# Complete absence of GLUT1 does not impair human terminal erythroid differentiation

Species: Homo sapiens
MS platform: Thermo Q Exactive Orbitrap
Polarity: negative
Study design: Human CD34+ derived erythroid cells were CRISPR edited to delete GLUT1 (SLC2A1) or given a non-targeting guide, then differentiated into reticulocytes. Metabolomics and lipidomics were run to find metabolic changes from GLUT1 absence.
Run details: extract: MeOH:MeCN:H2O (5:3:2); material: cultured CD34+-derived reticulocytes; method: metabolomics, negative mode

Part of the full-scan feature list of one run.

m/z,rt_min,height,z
202.9122,0.88,3.0e3,-
290.8903,0.89,9.9e3,-
332.9011,0.89,9.8e3,-
408.8755,0.89,8.4e3,-
222.9363,0.89,7.8e3,-
262.8719,0.89,6.8e3,-
492.8368,0.89,3.8e3,-
236.9219,0.89,3.8e3,-
286.8905,0.89,3.3e3,-
378.8648,0.89,3.0e3,-
322.8720,0.89,2.8e3,-
118.0496,0.89,2.4e3,-
340.8880,0.90,1.0e4,-
312.8934,0.90,7.7e3,-
90.9343,0.90,6.2e3,-
302.8643,0.90,5.9e3,-
505.9883,0.90,5.5e3,-
328.8673,0.90,5.3e3,-
334.8591,0.90,4.2e3,-
396.8545,0.90,3.3e3,-
82.0395,0.90,2.7e3,-
246.9212,0.90,2.6e3,-
414.8206,0.90,2.5e3,-
184.0476,0.90,2.0e3,-
259.0732,0.90,1.3e4,-
272.9008,0.90,1.3e4,-
144.9532,0.90,7.6e3,-
346.8332,0.90,3.8e3,-
134.9422,0.90,2.9e3,-
266.8850,0.90,2.9e3,-
206.9283,0.91,2.9e4,-
138.0183,0.91,1.2e4,-
356.8620,0.91,8.7e3,-
191.0189,0.91,8.0e3,-
278.8456,0.91,6.2e3,-
422.8913,0.91,4.3e3,-
166.9741,0.91,4.0e3,-
220.9182,0.91,3.7e3,-
464.8417,0.91,3.2e3,-
144.9222,0.91,3.2e3,-
